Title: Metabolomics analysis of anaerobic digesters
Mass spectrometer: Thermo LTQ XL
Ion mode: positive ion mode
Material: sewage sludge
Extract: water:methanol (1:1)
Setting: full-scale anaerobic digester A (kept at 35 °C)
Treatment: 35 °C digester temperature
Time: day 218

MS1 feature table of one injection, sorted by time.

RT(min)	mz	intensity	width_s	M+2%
15.36	98.975	5.6e4	9	-
15.36	104.992	4.5e4	29	-
15.36	546.399	1.8e4	32	-
15.36	256.939	1.2e4	42	-
15.36	146.099	1.2e4	26	-
15.36	157.998	9.3e3	32	-
15.36	166.116	8.9e3	13	-
15.37	158.984	2.2e4	10	-
15.37	261.047	1.6e4	23	-
15.37	163.132	1.3e4	4	-
15.37	464.305	1.1e4	6	-
15.37	195.122	7.8e3	6	-
15.39	158.981	1.4e4	28	-
15.39	83.060	1.2e4	16	-
15.39	309.098	1.1e4	10	-
15.39	259.060	1.1e4	17	-
15.39	590.425	9.1e3	5	-
15.40	260.957	8.5e3	17	-
15.42	153.090	1.3e4	34	-
15.43	508.331	1.3e4	17	-
15.43	218.974	8.7e3	32	-
15.45	81.987	5.0e4	36	-
15.45	98.975	4.3e4	7	-
15.45	164.128	7.7e3	7	-
15.46	138.938	2.0e4	44	-
15.46	82.026	9.7e3	18	-
15.46	221.022	8.4e3	14	-
15.48	105.042	2.2e4	16	-
15.48	158.987	1.5e4	4	-
15.48	257.967	1.3e4	22	-
15.48	296.927	1.2e4	12	-
15.48	72.879	9.1e3	12	-
15.48	98.000	8.1e3	17	-
15.49	165.109	2.7e5	35	-
15.49	200.028	3.3e4	4	-
15.49	77.071	2.4e4	11	-
15.49	325.072	2.2e4	29	-
15.49	256.952	1.5e4	26	-
15.49	480.279	1.3e4	12	-
15.49	222.026	1.2e4	14	-
15.49	268.103	1.2e4	13	-
15.49	261.131	8.8e3	22	-
15.49	98.965	8.1e3	19	-
15.50	294.929	4.2e4	65	-
15.50	104.106	1.9e4	17	-
15.50	256.951	1.8e4	28	-
15.50	330.897	1.2e4	48	-
15.50	139.999	1.2e4	15	-
15.50	459.349	9.1e3	6	-
15.50	267.171	8.4e3	12	-
15.50	254.910	8.1e3	9	-
15.50	139.987	8.0e3	18	-
15.52	164.104	2.4e4	12	-
15.53	287.116	7.2e4	17	-
15.53	273.167	8.0e3	12	-
15.55	77.071	2.4e4	23	-
15.55	146.093	2.1e4	19	-
15.55	82.026	1.9e4	8	-
15.55	157.999	1.0e4	20	-
15.55	406.202	8.5e3	8	-
15.56	114.091	2.2e4	43	-
15.56	223.010	1.3e4	35	-
15.56	167.110	8.4e3	12	-
15.58	166.113	1.9e4	19	-
15.58	164.140	1.4e4	24	-
15.58	163.132	1.4e4	11	-
15.58	358.368	1.0e4	10	-
15.58	199.982	9.7e3	19	-
15.59	150.094	1.3e4	33	-
15.59	217.104	1.3e4	29	-
15.61	164.114	5.0e4	4	-
15.61	101.070	4.8e4	28	-
15.61	260.957	8.1e3	7	-
15.64	326.067	1.8e4	5	-
15.64	61.047	1.8e4	28	-
15.64	164.119	1.6e4	12	-
15.64	302.304	8.7e3	6	-
15.64	321.130	7.6e3	6	-
15.65	256.939	1.3e4	9	-
15.65	164.079	1.2e4	20	-
15.65	207.159	8.9e3	25	-
15.65	356.940	8.1e3	14	-
15.67	81.520	2.0e4	3	-
15.67	364.091	1.7e4	7	-
15.67	288.117	1.5e4	28	-
15.67	193.143	1.1e4	19	-
15.67	139.989	9.5e3	9	-
15.68	480.279	1.2e4	15	-
15.68	195.122	7.8e3	12	-
15.68	124.086	7.8e3	9	-
15.70	200.028	2.1e4	10	-
15.70	330.897	1.0e4	7	-
15.71	123.091	4.3e5	4	-
15.71	200.013	9.4e3	6	-
15.73	96.921	2.2e4	12	-
15.73	259.060	9.4e3	9	-
15.73	98.000	8.2e3	11	-
15.74	567.328	2.7e4	12	-
15.74	301.983	1.3e4	28	-
15.74	496.955	1.1e4	20	-
15.74	262.041	9.9e3	7	-
15.76	458.347	2.5e4	5	-
15.76	158.985	2.0e4	12	-
15.76	222.026	1.4e4	13	-
15.76	512.929	1.0e4	17	-
15.76	139.988	9.0e3	20	-
15.76	321.130	8.0e3	4	-
15.76	572.941	7.9e3	6	-
15.77	90.525	1.7e4	29	-
15.79	200.031	1.7e4	20	-
15.79	199.001	1.2e4	52	-
15.79	82.026	1.1e4	6	-
15.79	309.098	1.1e4	11	-
15.79	202.056	8.6e3	11	-
15.80	287.116	7.6e4	27	-
15.80	98.975	3.8e4	5	-
15.80	191.022	1.0e4	19	-
15.80	464.306	1.0e4	18	-
15.80	221.021	7.7e3	10	-
15.82	306.263	1.1e4	7	-
15.82	159.015	1.1e4	13	-
15.82	201.020	9.1e3	8	-
15.82	243.287	8.1e3	14	-
15.83	268.097	2.6e4	4	-
15.83	391.284	1.5e4	23	-
15.83	268.102	1.4e4	15	-
15.83	168.122	1.1e4	4	-
15.83	273.167	9.7e3	13	-
15.85	151.096	1.7e4	8	-
15.85	199.940	1.1e4	18	-
15.85	72.879	9.3e3	61	-
15.85	162.989	8.0e3	13	-
15.85	202.969	7.9e3	6	-
15.86	146.094	1.7e4	8	-
15.86	267.172	1.1e4	14	-
15.88	60.057	1.0e4	8	-
15.88	590.425	9.9e3	21	-
15.88	60.045	9.4e3	8	-
15.88	172.152	8.2e3	9	-
15.88	193.142	7.8e3	10	-
15.89	183.047	1.7e4	12	-
15.89	256.939	1.1e4	19	-
15.89	242.087	9.8e3	11	-
15.90	98.975	3.4e4	5	-
15.90	143.994	1.2e4	21	-
15.90	150.094	8.5e3	6	-
15.90	259.060	8.1e3	6	-
15.92	104.992	2.9e4	12	-
15.92	326.068	1.5e4	13	-
15.92	232.929	9.9e3	27	-
15.92	177.007	9.3e3	13	-
15.93	88.075	1.0e5	311	-
15.93	104.107	1.7e4	11	-
15.93	124.095	9.4e3	6	-
15.93	356.472	8.2e3	7	-
15.95	101.070	3.9e4	5	-
15.95	146.099	7.7e3	16	-
15.96	325.072	1.8e4	12	-
15.96	185.021	9.8e3	27	-
15.96	199.180	8.4e3	5	-
15.96	165.013	7.9e3	20	-
15.98	146.094	2.4e4	5	-
15.98	114.091	1.6e4	8	-
15.98	524.305	1.5e4	5	-
15.98	139.990	8.5e3	16	-
15.99	391.283	1.5e4	28	-
15.99	96.921	1.3e4	19	-
15.99	197.960	1.0e4	18	-
15.99	320.978	9.8e3	23	-
15.99	201.020	9.0e3	13	-
16.01	158.985	2.3e4	18	-
16.01	568.331	1.2e4	15	-
16.02	330.897	1.1e4	22	-
16.04	391.224	1.2e4	8	-
16.04	60.057	1.1e4	15	-
16.04	223.010	1.0e4	11	-
16.05	165.109	1.9e5	22	-
16.05	118.086	3.6e4	47	-
16.05	77.071	2.2e4	52	-
16.05	267.171	1.1e4	27	-
16.05	83.060	1.0e4	8	-
16.05	180.987	7.7e3	6	-
16.05	200.008	7.5e3	7	-
16.07	98.975	3.5e4	11	-
16.07	262.981	1.8e4	9	-
16.07	288.117	1.2e4	38	-
16.07	155.154	1.1e4	56	-
16.07	257.967	9.7e3	10	-
16.07	330.336	9.1e3	14	-
16.07	268.102	8.4e3	16	-
16.07	239.105	8.1e3	19	-
16.08	112.895	2.1e4	9	-
16.08	480.280	9.6e3	20	-
16.08	411.321	8.8e3	7	-
16.10	81.987	5.3e4	50	-
16.10	200.030	1.6e4	30	-
16.10	200.013	1.3e4	22	-
16.10	256.939	1.1e4	22	-
16.11	153.089	1.5e4	19	-
16.11	261.047	1.3e4	17	-
